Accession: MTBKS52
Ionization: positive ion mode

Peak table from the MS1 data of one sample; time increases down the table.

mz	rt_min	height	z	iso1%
141.956	3.64	3.4e1	-	-
128.949	3.65	4.8e1	-	-
171.987	3.65	9.1e0	-	-
727.187	3.66	2.3e1	-	-
467.122	3.67	5.9e1	-	-
145.925	3.67	1.6e1	-	-
147.044	3.70	3.1e1	-	-
111.979	3.70	1.7e1	-	-
773.207	3.71	4.6e1	-	-
115.964	3.71	1.9e1	-	-
263.137	3.71	1.7e1	-	-
243.045	3.72	6.2e1	-	-
158.004	3.72	1.5e1	-	-
117.935	3.72	1.0e1	-	-
667.843	3.75	1.7e1	2	75
100.507	3.75	1.2e1	-	-
159.967	3.75	1.1e1	-	-
169.976	3.76	1.1e1	-	-
128.953	3.78	5.5e1	-	-
141.959	3.79	3.1e1	-	-
452.169	3.80	2.3e1	-	-
115.963	3.80	1.3e1	-	-
1741.379	3.81	1.5e1	-	-
924.633	3.81	1.4e1	-	-
680.066	3.81	5.2e1	1	69
1162.293	3.81	4.4e1	-	-
318.205	3.81	2.3e1	-	-
1216.217	3.81	2.1e1	-	-
584.828	3.81	2.0e1	-	-
159.965	3.82	1.1e1	-	-
156.969	3.82	9.1e0	-	-
100.510	3.83	1.0e1	-	-
724.083	3.85	1.2e1	-	-
408.189	3.86	3.3e1	-	-
318.040	3.86	2.0e1	-	-
635.069	3.86	6.0e1	1	32
338.546	3.86	3.1e1	-	-
608.105	3.87	5.0e1	-	-
579.139	3.87	4.8e1	-	-
608.594	3.87	2.4e1	-	-
422.155	3.89	4.5e1	-	-
600.100	3.89	3.2e1	-	-
445.123	3.89	1.2e1	-	-
757.183	3.92	2.8e1	-	-
209.153	3.93	4.7e1	-	-
611.736	3.93	4.6e1	-	-
649.114	3.93	2.9e1	-	-
609.857	3.93	1.7e1	-	-
112.955	3.93	1.2e1	-	-
667.096	3.94	4.3e1	-	-
627.152	3.94	4.2e1	-	-
447.086	3.94	3.3e1	-	-
635.133	3.94	2.6e1	-	-
1245.274	3.94	2.2e1	-	-
754.056	3.94	1.6e1	-	-
675.079	3.94	1.5e1	-	-
516.133	3.94	1.5e1	-	-
333.039	3.95	2.0e1	-	-
141.959	3.96	3.2e1	-	-
787.207	3.96	2.8e1	-	-
727.207	3.97	3.3e1	-	-
186.954	3.97	2.6e1	-	-
128.953	3.98	3.9e1	-	-
422.150	3.98	2.7e1	-	-
112.012	3.98	1.3e1	-	-
143.951	3.98	9.9e0	-	-
596.157	4.00	5.8e1	-	-
114.968	4.00	1.5e1	-	-
111.987	4.00	1.5e1	-	-
635.304	4.00	1.3e1	-	-
171.995	4.00	1.0e1	-	-
113.964	4.01	6.0e1	-	-
337.056	4.01	4.4e1	-	-
154.984	4.01	1.3e1	-	-
442.134	4.03	3.2e1	-	-
191.141	4.03	2.4e1	-	-
145.926	4.03	1.3e1	-	-
583.154	4.03	1.3e1	-	-
100.507	4.03	1.0e1	-	-
587.133	4.06	6.4e1	-	-
665.087	4.06	1.7e1	-	-
112.018	4.07	1.0e1	-	-
503.196	4.08	1.9e1	-	-
1068.096	4.09	5.3e1	-	-
1069.113	4.09	4.7e1	-	-
728.203	4.09	3.5e1	-	-
699.121	4.09	1.6e1	-	-
789.230	4.09	1.0e1	-	-
128.952	4.11	3.9e1	-	-
431.099	4.12	6.0e1	-	-
157.997	4.12	1.2e1	-	-
151.038	4.13	4.7e1	-	-
773.185	4.15	5.9e1	-	-
1066.146	4.15	1.2e1	-	-
186.958	4.16	3.1e1	-	-
141.055	4.16	2.1e1	-	-
331.550	4.16	1.7e1	-	-
619.073	4.17	5.2e1	-	-
1185.218	4.17	3.3e1	-	-
591.600	4.17	2.3e1	-	-
664.064	4.18	6.4e1	1	54
568.315	4.18	3.4e1	-	-
303.140	4.18	3.0e1	-	-
330.547	4.18	2.1e1	-	-
154.983	4.19	8.9e0	-	-
727.168	4.19	9.1e0	-	-
181.047	4.20	3.8e1	-	-
128.954	4.20	3.4e1	-	-
409.208	4.20	1.7e1	-	-
112.957	4.21	1.2e1	-	-
141.954	4.22	3.6e1	-	-
757.209	4.22	3.2e1	1	42
111.018	4.23	2.9e1	-	-
128.949	4.24	3.7e1	-	-
177.055	4.24	2.0e1	-	-
611.161	4.25	4.5e1	-	-
330.239	4.25	1.8e1	-	-
100.507	4.25	1.1e1	-	-
236.896	4.27	1.2e1	-	-
449.099	4.28	4.8e1	-	-
618.151	4.29	5.4e1	-	-
1836.365	4.29	4.3e1	1	126
1189.315	4.29	3.8e1	-	-
325.040	4.30	2.4e1	-	-
1245.244	4.30	4.8e1	-	-
552.308	4.30	3.5e1	-	-
653.080	4.30	2.6e1	-	-
694.081	4.30	2.2e1	-	-
110.017	4.32	1.3e1	-	-
787.210	4.34	2.4e1	-	-
158.004	4.35	1.4e1	-	-
115.961	4.35	1.2e1	-	-
114.967	4.35	1.0e1	-	-
679.338	4.35	9.4e0	-	-
186.956	4.36	3.4e1	-	-
111.981	4.37	1.1e1	-	-
811.104	4.38	5.5e1	-	-
812.123	4.39	2.7e1	-	-
169.977	4.39	1.2e1	-	-
179.072	4.40	6.2e1	-	-
756.175	4.40	4.7e1	-	-
771.205	4.41	5.6e1	-	-
337.057	4.41	2.2e1	-	-
681.121	4.42	6.5e1	-	-
840.115	4.42	3.3e1	-	-
801.176	4.42	2.5e1	-	-
790.609	4.42	1.8e1	-	-
677.080	4.42	1.3e1	-	-
559.052	4.43	3.3e1	-	-
628.863	4.43	3.1e1	-	-
623.127	4.43	2.5e1	-	-
1433.362	4.43	1.2e1	-	-
373.235	4.44	1.9e1	-	-
1273.311	4.44	1.7e1	-	-
332.061	4.45	9.1e0	-	-
578.151	4.47	9.1e0	-	-
612.161	4.47	1.7e1	-	-
100.507	4.47	1.1e1	-	-
155.032	4.48	1.2e1	-	-
115.964	4.48	1.2e1	-	-
110.021	4.48	1.2e1	-	-
346.234	4.49	2.0e1	-	-
112.016	4.49	1.6e1	-	-
169.971	4.49	1.4e1	-	-
736.735	4.50	2.3e1	3	117
158.003	4.50	1.7e1	-	-
483.235	4.51	5.4e1	-	-
771.204	4.51	5.2e1	-	-
772.224	4.52	1.8e1	-	-
111.977	4.52	1.6e1	-	-
318.183	4.52	1.2e1	-	-
536.214	4.52	1.0e1	-	-
715.129	4.53	5.4e1	-	-
331.092	4.53	1.2e1	-	-
579.161	4.54	4.7e1	-	-
141.959	4.54	3.4e1	-	-
579.175	4.55	3.8e1	-	-
682.148	4.55	3.7e1	-	-
147.048	4.55	1.2e1	-	-
112.959	4.55	1.1e1	-	-
758.203	4.59	4.8e1	-	-
609.165	4.59	2.5e1	-	-
143.954	4.59	9.1e0	-	-
159.964	4.62	1.0e1	-	-
233.080	4.63	2.2e1	-	-
356.229	4.63	2.2e1	-	-
554.217	4.63	1.6e1	-	-
139.985	4.63	8.3e0	-	-
363.140	4.64	1.9e1	-	-
481.218	4.64	1.6e1	-	-
437.982	4.64	1.3e1	-	-
358.139	4.65	6.3e1	-	-
113.962	4.65	5.0e1	-	-
639.155	4.65	4.2e1	-	-
640.168	4.65	1.7e1	-	-
193.082	4.65	1.6e1	-	-
671.162	4.66	2.1e1	-	-
303.043	4.68	4.0e1	-	-
609.174	4.68	2.9e1	-	-
351.984	4.68	1.5e1	-	-
231.973	4.68	1.4e1	-	-
165.055	4.69	5.3e1	-	-
331.157	4.70	5.6e1	-	-
577.146	4.70	3.7e1	-	-
540.244	4.70	3.2e1	-	-
145.930	4.70	1.2e1	-	-
950.122	4.74	2.3e1	-	-
100.509	4.74	1.2e1	-	-
287.055	4.74	5.8e1	-	-
448.097	4.74	5.5e1	-	-
548.025	4.74	2.5e1	-	-
656.198	4.74	1.9e1	-	-
371.137	4.74	9.1e0	-	-
130.966	4.78	5.8e1	-	-
321.061	4.78	3.5e1	-	-
344.250	4.78	2.4e1	-	-
115.961	4.80	1.4e1	-	-
141.956	4.81	3.0e1	-	-
159.969	4.82	8.8e0	-	-
145.925	4.83	1.2e1	-	-
577.152	4.84	3.1e1	-	-
165.053	4.84	2.2e1	-	-
463.114	4.84	1.4e1	-	-
375.007	4.85	3.9e1	-	-
596.173	4.85	1.6e1	-	-
680.083	4.85	1.2e1	-	-
745.186	4.86	3.7e1	-	-
763.177	4.87	6.4e1	1	41
177.052	4.87	5.0e1	-	-
1565.312	4.87	4.7e1	-	-
1626.334	4.87	2.4e1	-	-
211.132	4.87	1.9e1	-	-
413.065	4.88	2.6e1	-	-
1625.302	4.88	1.9e1	-	-
824.636	4.88	1.8e1	-	-
102.011	4.88	9.7e0	-	-
1594.326	4.89	4.3e1	1	121
648.071	4.89	3.5e1	-	-
870.134	4.89	2.1e1	-	-
405.087	4.89	1.8e1	-	-
1263.325	4.89	8.9e0	-	-
649.094	4.90	2.9e1	-	-
656.180	4.90	6.0e1	1	24
809.160	4.90	3.0e1	-	-
347.074	4.91	6.1e1	-	-
385.132	4.91	4.2e1	-	-
463.126	4.91	1.9e1	-	-
110.017	4.91	1.3e1	-	-
145.920	4.92	9.0e0	-	-
595.162	4.94	3.9e1	-	-
578.168	4.94	1.1e1	-	-
141.957	4.95	3.6e1	-	-
154.999	4.96	1.0e1	-	-
159.960	4.96	1.0e1	-	-
115.967	4.96	1.3e1	-	-
580.181	4.97	5.8e1	-	-
581.169	4.97	2.4e1	-	-
273.162	4.97	2.1e1	-	-
115.961	4.98	1.3e1	-	-
355.116	4.99	2.0e1	-	-
182.188	5.00	3.6e1	-	-
672.191	5.00	2.3e1	-	-
130.965	5.01	5.2e1	-	-
182.971	5.01	1.3e1	-	-
373.128	5.01	9.1e0	-	-
624.274	5.01	1.7e1	-	-
565.153	5.03	4.1e1	-	-
169.975	5.03	1.7e1	-	-
569.317	5.05	4.2e1	2	63
331.078	5.05	2.0e1	-	-
100.507	5.05	1.5e1	-	-
159.968	5.05	1.4e1	-	-
655.178	5.06	2.9e1	-	-
738.101	5.06	2.7e1	-	-
115.961	5.08	1.3e1	-	-
141.958	5.10	4.6e1	-	-
111.018	5.10	4.2e1	-	-
169.977	5.10	1.5e1	-	-
112.953	5.11	1.4e1	-	-
113.961	5.12	6.3e1	-	-
626.174	5.12	5.1e1	-	-
110.016	5.12	1.6e1	-	-
114.973	5.12	1.1e1	-	-
317.029	5.13	4.2e1	-	-
594.247	5.14	2.2e1	-	-
788.206	5.15	4.1e1	1	39
824.111	5.17	1.4e1	-	-
825.134	5.17	9.1e0	-	-
112.959	5.18	1.4e1	-	-
111.985	5.19	2.0e1	-	-
159.967	5.19	9.1e0	-	-
145.935	5.21	1.6e1	-	-
357.132	5.22	1.9e1	-	-
371.208	5.23	1.6e1	-	-
117.933	5.23	1.1e1	-	-
402.247	5.23	1.1e1	-	-
209.153	5.23	5.1e1	-	-
191.144	5.23	1.7e1	-	-
797.291	5.24	1.1e1	-	-
111.514	5.24	9.6e0	-	-
169.977	5.25	1.5e1	-	-
525.123	5.29	4.4e1	-	-
469.038	5.29	1.0e1	-	-
100.507	5.29	9.1e0	-	-
1531.295	5.30	5.3e1	-	-
590.070	5.30	3.8e1	-	-
989.254	5.30	2.7e1	-	-
1533.300	5.30	2.1e1	-	-
1007.223	5.31	3.9e1	-	-
330.069	5.31	1.7e1	-	-
1009.189	5.32	5.1e1	-	-
957.230	5.32	3.1e1	-	-
605.069	5.32	1.7e1	-	-
158.000	5.32	1.6e1	-	-
515.127	5.33	2.1e1	-	-
112.015	5.33	2.1e1	-	-
507.110	5.34	5.1e1	-	-
112.962	5.34	1.1e1	-	-
845.208	5.35	5.4e1	-	-
799.172	5.35	1.6e1	-	-
159.963	5.35	8.8e0	-	-
393.185	5.36	5.6e1	-	-
133.096	5.36	4.1e1	-	-
115.963	5.36	1.7e1	-	-
191.141	5.37	6.2e1	-	-
133.100	5.37	3.2e1	-	-
815.202	5.38	2.1e1	-	-
816.223	5.38	1.5e1	-	-
241.879	5.38	9.1e0	-	-
100.506	5.40	1.7e1	-	-
684.192	5.42	1.8e1	-	-
741.205	5.42	1.5e1	-	-
139.980	5.42	1.1e1	-	-
836.274	5.43	1.4e1	-	-
801.218	5.44	1.0e1	-	-
115.963	5.45	1.5e1	-	-
112.952	5.45	9.1e0	-	-
236.934	5.47	8.2e0	-	-
659.191	5.49	4.7e1	-	-
833.229	5.51	3.7e1	-	-
744.206	5.51	2.2e1	-	-
112.017	5.51	1.9e1	-	-
111.980	5.51	1.9e1	-	-
745.195	5.51	3.5e1	-	-
963.290	5.51	1.6e1	-	-
331.081	5.52	2.8e1	-	-
754.249	5.53	5.3e1	-	-
115.963	5.53	1.6e1	-	-
182.982	5.53	1.0e1	-	-
755.261	5.54	2.4e1	-	-
145.928	5.54	1.8e1	-	-
169.973	5.54	1.8e1	-	-
514.140	5.54	1.1e1	-	-
759.199	5.55	5.6e1	-	-
159.965	5.55	1.3e1	-	-
171.990	5.55	1.3e1	-	-
114.965	5.55	1.2e1	-	-
110.016	5.56	2.1e1	-	-
713.220	5.56	9.1e0	-	-
557.145	5.57	1.9e1	-	-
159.959	5.57	1.4e1	-	-
140.959	5.57	9.1e0	-	-
715.164	5.58	2.7e1	-	-
111.987	5.60	1.6e1	-	-
143.956	5.62	1.1e1	-	-
113.964	5.64	6.0e1	-	-
719.214	5.65	5.1e1	-	-
493.135	5.65	3.1e1	-	-
186.953	5.66	5.0e1	-	-
177.052	5.66	9.1e0	-	-
599.312	5.67	2.2e1	1	36
154.990	5.68	1.1e1	-	-
802.211	5.69	5.8e1	-	-
169.979	5.69	1.2e1	-	-
184.974	5.69	9.1e0	-	-
741.200	5.70	3.8e1	-	-
111.983	5.70	1.8e1	-	-
145.926	5.70	1.6e1	-	-
112.959	5.70	1.6e1	-	-
126.958	5.71	8.4e0	-	-
112.013	5.73	2.5e1	-	-
143.956	5.74	1.3e1	-	-
111.525	5.74	8.2e0	-	-
771.201	5.75	6.6e1	-	-
171.993	5.76	1.4e1	-	-
413.034	5.77	1.4e1	-	-
236.941	5.78	9.1e0	-	-
331.086	5.78	2.6e1	-	-
112.017	5.78	1.9e1	-	-
169.972	5.78	1.3e1	-	-
579.134	5.81	4.6e1	-	-
666.209	5.81	1.5e1	-	-
117.935	5.81	1.3e1	-	-
154.972	5.81	9.1e0	-	-
271.191	5.82	1.5e1	-	-
182.973	5.83	1.3e1	-	-
113.965	5.84	6.7e1	-	-
558.175	5.84	2.9e1	-	-
114.968	5.84	1.7e1	-	-
754.225	5.84	1.2e1	-	-
